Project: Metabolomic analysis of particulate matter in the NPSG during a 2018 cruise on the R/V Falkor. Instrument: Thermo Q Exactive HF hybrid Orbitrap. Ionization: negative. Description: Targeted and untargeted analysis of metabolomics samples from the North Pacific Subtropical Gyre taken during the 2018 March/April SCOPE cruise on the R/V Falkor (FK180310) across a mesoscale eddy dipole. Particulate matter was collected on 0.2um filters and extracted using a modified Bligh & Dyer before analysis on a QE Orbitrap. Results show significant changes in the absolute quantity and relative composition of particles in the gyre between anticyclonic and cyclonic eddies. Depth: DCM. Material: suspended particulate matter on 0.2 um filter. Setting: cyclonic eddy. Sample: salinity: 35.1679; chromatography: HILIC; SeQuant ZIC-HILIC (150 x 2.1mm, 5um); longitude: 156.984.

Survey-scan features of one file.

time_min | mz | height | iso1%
16.66 | 213.149 | 9.7e4 | -
16.69 | 159.067 | 4.1e5 | -
16.69 | 61.017 | 3.5e5 | -
16.69 | 140.046 | 1.4e5 | -
16.69 | 60.978 | 1.4e5 | -
16.69 | 149.994 | 1.0e5 | -
16.69 | 150.030 | 9.9e4 | -
16.70 | 107.043 | 3.3e5 | -
16.70 | 100.003 | 1.1e5 | -
16.70 | 108.056 | 1.1e5 | -
16.73 | 176.932 | 1.1e5 | -
16.75 | 98.966 | 3.2e5 | -
16.75 | 164.046 | 1.8e5 | -
16.75 | 191.975 | 1.7e5 | -
16.75 | 61.010 | 1.5e5 | -
16.75 | 128.034 | 1.1e5 | -
16.76 | 147.029 | 1.1e5 | -
16.78 | 173.104 | 1.5e5 | -
16.79 | 130.040 | 5.5e5 | -
16.79 | 61.027 | 2.3e5 | -
16.79 | 89.013 | 1.8e5 | -
16.79 | 227.413 | 1.7e5 | -
16.79 | 110.043 | 1.3e5 | -
16.79 | 188.057 | 1.2e5 | -
16.79 | 164.082 | 1.1e5 | -
16.81 | 60.979 | 1.7e5 | -
16.81 | 116.024 | 1.6e5 | -
16.81 | 116.019 | 1.2e5 | -
16.81 | 103.039 | 9.3e4 | -
16.84 | 122.035 | 6.1e5 | -
16.84 | 120.056 | 6.0e5 | -
16.84 | 134.035 | 5.9e5 | -
16.84 | 118.040 | 5.4e5 | -
16.84 | 105.045 | 5.1e5 | -
16.84 | 90.009 | 4.1e5 | -
16.84 | 93.008 | 3.5e5 | -
16.84 | 61.003 | 2.2e5 | -
16.84 | 60.974 | 1.5e5 | -
16.84 | 202.073 | 1.5e5 | -
16.84 | 138.030 | 1.2e5 | -
16.84 | 123.019 | 1.2e5 | -
16.84 | 289.129 | 1.1e5 | -
16.84 | 196.062 | 9.0e4 | -
16.85 | 92.024 | 6.4e5 | -
16.85 | 66.009 | 4.5e5 | -
16.85 | 108.019 | 3.2e5 | -
16.85 | 140.046 | 1.8e5 | -
16.85 | 134.071 | 1.4e5 | -
16.85 | 94.029 | 1.2e5 | -
16.85 | 133.059 | 1.2e5 | -
16.85 | 171.102 | 1.1e5 | -
16.87 | 121.051 | 5.6e5 | -
16.87 | 65.997 | 5.2e5 | -
16.87 | 163.062 | 5.1e5 | -
16.87 | 107.024 | 3.7e5 | -
16.87 | 133.051 | 3.7e5 | -
16.87 | 124.051 | 3.0e5 | -
16.87 | 138.066 | 2.2e5 | -
16.87 | 69.008 | 1.8e5 | -
16.87 | 120.019 | 1.3e5 | -
16.87 | 84.019 | 1.2e5 | -
16.87 | 193.073 | 1.1e5 | -
16.89 | 82.029 | 6.5e5 | -
16.89 | 136.051 | 6.5e5 | -
16.89 | 171.067 | 5.1e5 | -
16.89 | 157.051 | 4.3e5 | -
16.89 | 110.035 | 3.5e5 | -
16.89 | 113.035 | 1.7e5 | -
16.89 | 184.062 | 1.7e5 | -
16.89 | 100.039 | 1.2e5 | -
16.89 | 191.093 | 1.2e5 | -
16.89 | 178.062 | 1.2e5 | -
16.89 | 273.134 | 1.1e5 | -
16.89 | 225.089 | 1.1e5 | -
16.89 | 158.035 | 9.7e4 | -
16.89 | 179.057 | 9.2e4 | -
16.90 | 108.039 | 1.1e5 | -
16.90 | 183.067 | 1.1e5 | -
16.93 | 185.154 | 9.6e4 | -
16.95 | 60.974 | 1.9e5 | -
16.95 | 61.009 | 1.6e5 | -
16.95 | 61.009 | 1.5e5 | -
16.95 | 97.065 | 1.0e5 | -
16.96 | 98.966 | 3.1e5 | -
16.96 | 61.028 | 1.3e5 | -
16.98 | 142.962 | 3.8e5 | -
16.98 | 348.870 | 2.1e5 | -
16.98 | 198.956 | 1.2e5 | -
17.01 | 61.027 | 2.6e5 | -
17.02 | 198.078 | 2.0e5 | -
17.02 | 94.029 | 1.1e5 | -
17.04 | 60.870 | 5.2e5 | -
17.05 | 129.018 | 1.2e5 | -
17.07 | 162.066 | 2.7e5 | -
17.07 | 172.062 | 2.1e5 | -
17.07 | 150.030 | 1.5e5 | -
17.07 | 123.019 | 1.4e5 | -
17.07 | 128.034 | 1.1e5 | -
17.07 | 127.050 | 1.0e5 | -
17.08 | 66.009 | 6.9e5 | -
17.08 | 148.051 | 6.8e5 | -
17.08 | 136.051 | 6.7e5 | -
17.08 | 82.029 | 6.2e5 | -
17.08 | 134.035 | 5.8e5 | -
17.08 | 122.035 | 5.6e5 | -
17.08 | 163.062 | 5.1e5 | -
17.08 | 105.045 | 5.0e5 | -
17.08 | 131.035 | 4.8e5 | -
17.08 | 107.024 | 4.8e5 | -
17.08 | 95.024 | 4.5e5 | -
17.08 | 130.040 | 4.2e5 | -
17.08 | 150.066 | 4.1e5 | -
17.08 | 157.051 | 4.0e5 | -
17.08 | 123.055 | 3.8e5 | -
17.08 | 124.051 | 3.7e5 | -
17.08 | 133.051 | 3.5e5 | -
17.08 | 108.019 | 3.3e5 | -
17.08 | 111.055 | 2.9e5 | -
17.08 | 93.008 | 2.9e5 | -
17.08 | 90.009 | 2.8e5 | -
17.08 | 138.066 | 2.7e5 | -
17.08 | 125.035 | 2.7e5 | -
17.08 | 149.046 | 2.7e5 | -
17.08 | 147.067 | 2.6e5 | -
17.08 | 121.040 | 2.5e5 | -
17.08 | 97.040 | 2.3e5 | -
17.08 | 114.019 | 2.1e5 | -
17.08 | 94.004 | 1.8e5 | -
17.08 | 108.056 | 1.7e5 | -
17.08 | 190.073 | 1.7e5 | -
17.08 | 166.061 | 1.5e5 | -
17.08 | 191.093 | 1.0e5 | -
17.08 | 256.947 | 9.1e4 | -
17.10 | 171.067 | 4.4e5 | -
17.10 | 227.414 | 1.7e5 | -
17.10 | 228.089 | 1.1e5 | -
17.10 | 219.087 | 1.0e5 | -
17.12 | 138.030 | 9.8e4 | -
17.16 | 61.003 | 1.8e5 | -
17.19 | 61.007 | 1.2e5 | -
17.22 | 139.050 | 1.5e5 | -
17.22 | 61.003 | 1.2e5 | -
17.25 | 147.067 | 3.2e5 | -
17.25 | 134.071 | 1.5e5 | -
17.25 | 60.973 | 1.4e5 | -
17.25 | 174.067 | 1.4e5 | -
17.25 | 84.019 | 1.2e5 | -
17.25 | 140.046 | 1.2e5 | -
17.25 | 184.062 | 1.0e5 | -
17.25 | 112.039 | 1.0e5 | -
17.25 | 225.089 | 1.0e5 | -
17.25 | 89.013 | 9.9e4 | -
17.25 | 165.078 | 9.8e4 | -
17.27 | 117.003 | 1.0e5 | -
17.28 | 60.957 | 2.2e5 | -
17.28 | 100.039 | 1.2e5 | -
17.28 | 120.019 | 9.8e4 | -
17.30 | 61.027 | 2.2e5 | -
17.30 | 60.974 | 1.7e5 | -
17.30 | 94.004 | 1.1e5 | -
17.30 | 67.029 | 1.0e5 | -
17.31 | 72.008 | 1.0e5 | -
17.33 | 202.073 | 1.7e5 | -
17.33 | 110.043 | 1.3e5 | -
17.33 | 127.050 | 1.3e5 | -
17.34 | 94.029 | 1.2e5 | -
17.34 | 208.950 | 9.1e4 | -
17.36 | 157.086 | 1.1e5 | -
17.37 | 116.933 | 1.3e5 | -
17.39 | 60.870 | 4.7e5 | -
17.39 | 61.005 | 1.5e5 | -
17.39 | 103.039 | 9.3e4 | -
17.40 | 61.027 | 2.7e5 | -
17.42 | 69.008 | 2.5e5 | -
17.43 | 61.036 | 1.9e5 | -
17.43 | 238.892 | 1.3e5 | -
17.43 | 61.009 | 1.2e5 | -
17.45 | 60.979 | 1.1e5 | -
17.46 | 117.003 | 1.3e5 | -
17.50 | 83.993 | 1.2e5 | -
17.51 | 60.870 | 5.5e5 | -
17.53 | 135.944 | 2.2e5 | -
17.53 | 120.019 | 1.1e5 | -
17.54 | 61.115 | 5.6e5 | -
17.56 | 61.010 | 1.5e5 | -
17.56 | 147.029 | 1.0e5 | -
17.57 | 190.974 | 3.9e5 | -
17.57 | 93.008 | 3.6e5 | -
17.57 | 98.966 | 3.2e5 | -
17.57 | 160.051 | 2.3e5 | -
17.57 | 140.046 | 1.4e5 | -
17.59 | 60.957 | 2.8e5 | -
17.59 | 166.061 | 1.3e5 | -
17.60 | 259.119 | 1.2e5 | -
17.60 | 138.030 | 9.5e4 | -
17.63 | 116.933 | 1.2e5 | -
17.63 | 228.089 | 1.1e5 | -
17.63 | 180.958 | 1.0e5 | -
17.65 | 213.149 | 1.3e5 | -
17.68 | 100.039 | 1.2e5 | -
17.71 | 60.979 | 2.0e5 | -
17.71 | 61.010 | 1.5e5 | -
17.71 | 256.237 | 1.1e5 | -
17.72 | 90.009 | 4.1e5 | -
17.72 | 161.046 | 2.7e5 | -
17.72 | 213.089 | 1.1e5 | -
17.72 | 117.003 | 1.1e5 | -
17.72 | 135.067 | 1.0e5 | -
17.74 | 227.416 | 1.9e5 | -
17.75 | 171.138 | 1.3e5 | -
17.77 | 138.030 | 1.3e5 | -
17.77 | 87.019 | 1.1e5 | -
17.78 | 80.964 | 5.1e5 | -
17.78 | 256.947 | 1.1e5 | -
17.80 | 100.003 | 1.3e5 | -
17.80 | 193.073 | 1.1e5 | -
17.81 | 61.009 | 1.8e5 | -
17.81 | 113.035 | 1.6e5 | -
17.81 | 72.008 | 1.6e5 | -
17.81 | 84.019 | 1.3e5 | -
17.81 | 135.055 | 1.2e5 | -
17.81 | 164.082 | 1.2e5 | -
17.81 | 112.039 | 9.8e4 | -
17.83 | 107.037 | 1.1e5 | -
17.83 | 155.070 | 1.1e5 | -
17.86 | 219.175 | 2.3e5 | -
17.86 | 149.962 | 1.7e5 | -
17.88 | 60.870 | 4.5e5 | -
17.89 | 60.967 | 7.3e5 | -
17.89 | 61.027 | 2.3e5 | -
17.91 | 61.017 | 5.0e5 | -
17.91 | 94.963 | 1.4e5 | -
17.91 | 110.024 | 1.2e5 | -
17.91 | 259.119 | 9.2e4 | -
17.94 | 83.993 | 1.1e5 | -
17.94 | 129.018 | 1.1e5 | -
17.95 | 95.979 | 9.8e4 | -
17.97 | 61.003 | 5.9e5 | -
17.97 | 103.039 | 9.9e4 | -
17.98 | 192.972 | 1.6e5 | -
17.98 | 171.102 | 1.1e5 | -
17.98 | 184.007 | 9.4e4 | -
18.01 | 131.035 | 6.7e5 | -
18.01 | 141.965 | 9.5e4 | -
18.04 | 60.967 | 4.8e5 | -
18.04 | 111.055 | 3.2e5 | -
18.04 | 99.019 | 3.1e5 | -
18.04 | 140.046 | 2.4e5 | -
18.04 | 139.050 | 1.9e5 | -
18.04 | 96.056 | 1.6e5 | -
18.04 | 193.073 | 1.3e5 | -
18.04 | 165.077 | 1.2e5 | -
18.06 | 97.065 | 1.0e5 | -
18.07 | 98.966 | 2.9e5 | -
18.07 | 61.027 | 2.3e5 | -
18.09 | 272.925 | 1.1e5 | -
18.09 | 116.019 | 1.0e5 | -
18.10 | 89.013 | 1.4e5 | -
18.10 | 174.067 | 1.2e5 | -
18.12 | 226.054 | 9.5e4 | -
18.13 | 107.024 | 6.4e5 | -
18.13 | 65.997 | 6.3e5 | -
18.13 | 159.067 | 5.6e5 | -
18.13 | 93.008 | 5.3e5 | -
18.13 | 108.019 | 5.0e5 | -
18.13 | 110.035 | 5.0e5 | -
18.13 | 125.035 | 4.0e5 | -
18.13 | 69.008 | 3.5e5 | -
18.13 | 198.078 | 2.9e5 | -
18.13 | 137.035 | 2.8e5 | -
18.13 | 110.043 | 2.0e5 | -
18.13 | 134.071 | 1.8e5 | -
18.13 | 113.035 | 1.7e5 | -
18.13 | 178.062 | 1.7e5 | -
18.13 | 60.974 | 1.7e5 | -
18.13 | 84.019 | 1.6e5 | -
18.13 | 160.062 | 1.4e5 | -
18.13 | 210.078 | 1.3e5 | -
18.13 | 191.057 | 1.2e5 | -
18.13 | 256.947 | 1.2e5 | -
18.15 | 61.036 | 1.9e5 | -
18.15 | 171.138 | 1.1e5 | -
18.16 | 61.002 | 4.0e5 | -
18.18 | 256.236 | 1.1e5 | -
18.20 | 146.054 | 9.6e4 | -
18.21 | 213.149 | 1.3e5 | -
18.23 | 60.974 | 1.7e5 | -
18.24 | 133.051 | 5.1e5 | -
18.24 | 60.967 | 2.4e5 | -
18.24 | 119.024 | 2.4e5 | -
18.24 | 116.024 | 2.3e5 | -
18.24 | 123.019 | 1.6e5 | -
18.24 | 142.040 | 1.2e5 | -
18.24 | 284.268 | 9.2e4 | -
18.30 | 159.067 | 4.2e5 | -
18.30 | 94.913 | 2.2e5 | -
18.30 | 227.417 | 1.7e5 | -
18.30 | 119.060 | 1.1e5 | -
18.30 | 135.982 | 9.6e4 | -
18.32 | 98.966 | 2.8e5 | -
18.32 | 277.130 | 1.3e5 | -
18.33 | 94.004 | 1.4e5 | -
18.35 | 92.024 | 7.2e5 | -
18.35 | 136.051 | 7.1e5 | -
18.35 | 130.040 | 6.8e5 | -
18.35 | 163.062 | 6.6e5 | -
18.35 | 105.045 | 6.3e5 | -
18.35 | 118.040 | 6.3e5 | -
18.35 | 134.035 | 6.2e5 | -
18.35 | 121.051 | 6.0e5 | -
18.35 | 157.051 | 5.3e5 | -
18.35 | 162.067 | 5.0e5 | -
18.35 | 150.066 | 4.6e5 | -
18.35 | 175.062 | 4.5e5 | -
18.35 | 171.067 | 4.5e5 | -
18.35 | 123.055 | 4.4e5 | -
18.35 | 90.009 | 3.7e5 | -
18.35 | 186.078 | 3.7e5 | -
18.35 | 189.078 | 3.7e5 | -
18.35 | 147.067 | 3.5e5 | -
18.35 | 187.062 | 2.8e5 | -
18.35 | 146.072 | 2.8e5 | -
18.35 | 93.008 | 2.8e5 | -
18.35 | 202.073 | 2.7e5 | -
18.35 | 144.056 | 2.4e5 | -
18.35 | 160.051 | 2.4e5 | -
18.35 | 152.046 | 1.8e5 | -
18.35 | 158.007 | 1.7e5 | -
18.35 | 228.089 | 1.7e5 | -
18.35 | 174.067 | 1.6e5 | -
18.35 | 67.029 | 1.5e5 | -
18.35 | 210.078 | 1.3e5 | -
18.35 | 165.077 | 1.1e5 | -
18.35 | 213.089 | 9.8e4 | -
18.36 | 124.051 | 3.3e5 | -
18.36 | 216.089 | 2.0e5 | -
18.36 | 138.030 | 1.4e5 | -
18.36 | 188.057 | 1.2e5 | -
18.36 | 191.093 | 1.2e5 | -
18.36 | 120.019 | 1.0e5 | -
18.38 | 69.008 | 1.8e5 | -
18.38 | 142.962 | 1.3e5 | -
18.38 | 100.039 | 1.2e5 | -
18.39 | 116.933 | 1.0e5 | -
18.41 | 61.027 | 2.6e5 | -
18.41 | 150.030 | 1.7e5 | -
18.41 | 94.029 | 1.4e5 | -
18.41 | 156.056 | 1.2e5 | -
18.42 | 97.065 | 9.3e4 | -
18.45 | 160.979 | 1.6e5 | -
18.45 | 348.870 | 1.5e5 | -
18.47 | 61.017 | 2.6e5 | -
18.47 | 61.004 | 2.0e5 | -
18.47 | 129.018 | 1.0e5 | -
18.48 | 188.954 | 1.2e5 | -
18.48 | 157.086 | 1.1e5 | -
18.51 | 198.956 | 1.3e5 | -
18.53 | 72.008 | 1.4e5 | -
18.53 | 135.056 | 1.0e5 | -
18.55 | 89.013 | 1.4e5 | -
18.55 | 171.138 | 1.3e5 | -
18.55 | 94.029 | 1.2e5 | -
18.55 | 87.019 | 1.0e5 | -
18.55 | 117.003 | 9.5e4 | -
18.56 | 60.870 | 5.9e5 | -
18.59 | 284.268 | 9.3e4 | -
18.59 | 171.102 | 9.3e4 | -
18.61 | 238.949 | 3.9e5 | -
18.61 | 122.967 | 2.2e5 | -
18.61 | 348.870 | 1.7e5 | -
18.61 | 187.097 | 1.1e5 | -
18.62 | 61.017 | 4.5e5 | -
18.62 | 61.004 | 1.5e5 | -
18.62 | 61.008 | 1.3e5 | -
18.64 | 227.414 | 2.0e5 | -
18.64 | 157.015 | 2.0e5 | -
18.65 | 60.957 | 2.3e5 | -
18.67 | 179.057 | 1.3e5 | -
18.67 | 219.088 | 1.2e5 | -
18.67 | 119.061 | 9.3e4 | -
18.70 | 108.019 | 5.4e5 | -
18.70 | 130.040 | 4.8e5 | -
18.70 | 159.067 | 3.7e5 | -
18.70 | 111.019 | 3.5e5 | -
18.70 | 144.056 | 2.6e5 | -
18.70 | 138.030 | 1.7e5 | -
18.70 | 84.019 | 1.6e5 | -
18.70 | 227.418 | 1.5e5 | -
18.70 | 112.039 | 1.3e5 | -
18.70 | 160.062 | 1.1e5 | -
18.71 | 89.013 | 2.1e5 | -
18.71 | 185.082 | 1.5e5 | -
18.71 | 174.067 | 1.5e5 | -
18.71 | 225.089 | 1.2e5 | -
18.71 | 98.955 | 1.2e5 | -
18.71 | 188.057 | 1.1e5 | -
18.71 | 156.056 | 1.1e5 | -
18.71 | 191.093 | 1.1e5 | -
18.71 | 188.954 | 1.0e5 | -
18.71 | 243.100 | 9.5e4 | -
